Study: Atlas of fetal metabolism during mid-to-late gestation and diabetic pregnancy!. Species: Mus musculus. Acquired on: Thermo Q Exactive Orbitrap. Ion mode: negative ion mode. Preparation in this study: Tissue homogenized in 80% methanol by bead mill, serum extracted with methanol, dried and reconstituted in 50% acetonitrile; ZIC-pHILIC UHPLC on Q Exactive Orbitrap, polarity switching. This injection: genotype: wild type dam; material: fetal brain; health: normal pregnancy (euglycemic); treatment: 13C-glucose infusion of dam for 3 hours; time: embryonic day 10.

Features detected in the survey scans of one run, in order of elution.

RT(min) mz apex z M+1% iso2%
5.29 199.0078 1.1e5 - - -
5.29 346.0898 1.0e5 - - -
5.29 80.9728 1.0e5 - - -
5.29 199.0443 8.1e4 - - -
5.29 403.1111 6.0e4 - - -
5.29 434.1589 5.6e4 - - -
5.29 259.1292 4.6e4 - - -
5.29 379.9914 4.6e4 - - -
5.29 344.0743 4.6e4 - - -
5.29 137.0342 3.4e4 - - -
5.29 603.0140 3.0e4 - - -
5.29 632.1716 2.9e4 1 63 -
5.29 325.0355 2.8e4 - - -
5.29 461.1169 2.6e4 - - -
5.29 99.0070 2.6e4 - - -
5.29 399.1164 2.5e4 - - -
5.29 465.0269 2.4e4 - - -
5.29 459.0480 1.7e4 - - -
5.29 170.0195 1.4e4 - - -
5.29 428.0527 1.4e4 - - -
5.29 126.9858 1.2e4 - - -
5.35 389.0482 1.1e5 1 14 -
5.35 116.9271 1.1e5 - - -
5.35 225.0330 9.7e4 - - -
5.35 182.9546 8.7e4 - - -
5.35 194.9046 8.6e4 - - -
5.35 632.1497 6.4e4 - - -
5.35 437.1682 4.1e4 - - -
5.35 293.1136 3.3e4 - - -
5.35 324.9923 3.2e4 - - -
5.35 373.0530 3.1e4 - - -
5.35 502.0589 3.1e4 - - -
5.35 277.0143 2.8e4 - - -
5.35 581.0319 2.6e4 - - -
5.35 537.0877 2.5e4 - - -
5.35 158.0446 2.1e4 - - -
5.35 510.9579 2.0e4 - - -
5.35 421.0519 1.6e4 - - -
5.35 425.0780 1.6e4 - - -
5.35 854.1768 1.6e4 - - -
5.35 172.9690 1.4e4 - - -
5.35 426.0210 1.2e4 - - -
5.40 621.1083 1.5e5 1 14 -
5.40 265.0088 1.1e5 - - -
5.40 477.0585 1.0e5 - - -
5.40 503.0550 1.0e5 - - -
5.40 443.0454 1.0e5 1 12 -
5.40 302.0143 1.0e5 - - -
5.40 199.0242 7.7e4 - - -
5.40 610.1689 7.5e4 1 20 -
5.40 115.0022 7.3e4 - - -
5.40 399.0511 6.8e4 - - -
5.40 643.0907 6.5e4 - - -
5.40 393.1159 6.1e4 - - -
5.40 429.0490 5.0e4 - - -
5.40 406.0713 4.9e4 - - -
5.40 254.9945 4.9e4 - - -
5.40 357.0695 4.8e4 1 34 -
5.40 437.0385 4.2e4 - - -
5.40 399.1089 3.8e4 - - -
5.40 363.1054 3.7e4 - - -
5.40 78.9571 3.5e4 - - -
5.40 511.0406 3.4e4 - - -
5.40 122.9743 3.3e4 - - -
5.40 629.0939 3.2e4 - - -
5.40 190.9472 2.7e4 - - -
5.40 203.0296 2.6e4 - - -
5.40 432.1061 2.6e4 - - -
5.40 191.0080 2.4e4 - - -
5.40 399.1029 2.4e4 - - -
5.40 402.9697 2.4e4 - - -
5.40 224.0369 2.3e4 - - -
5.40 297.0138 2.2e4 - - -
5.40 621.2113 2.2e4 - - -
5.40 399.1684 2.1e4 - - -
5.40 172.9970 2.0e4 - - -
5.40 832.1945 1.9e4 - - -
5.40 485.0444 1.6e4 - - -
5.40 280.9831 1.6e4 - - -
5.40 261.1489 1.3e4 - - -
5.40 495.0371 1.2e4 - - -
5.40 395.1221 1.1e4 - - -
5.40 186.9643 1.0e4 - - -
5.46 388.0804 8.7e4 1 23 91
5.46 198.9589 7.8e4 - - -
5.46 199.0755 5.9e4 - - -
5.46 236.9926 5.3e4 - - -
5.46 242.0773 4.9e4 - - -
5.46 420.1264 4.6e4 - - -
5.46 199.0516 4.5e4 - - -
5.46 113.0342 3.3e4 - - -
5.46 239.0167 3.2e4 - - -
5.46 158.0275 3.2e4 - - -
5.46 184.9518 2.9e4 - - -
5.46 514.0973 2.6e4 - - -
5.46 137.0261 2.1e4 - - -
5.46 459.0197 2.1e4 - - -
5.46 217.1073 2.0e4 - - -
5.46 182.9762 1.9e4 - - -
5.46 373.1006 1.8e4 - - -
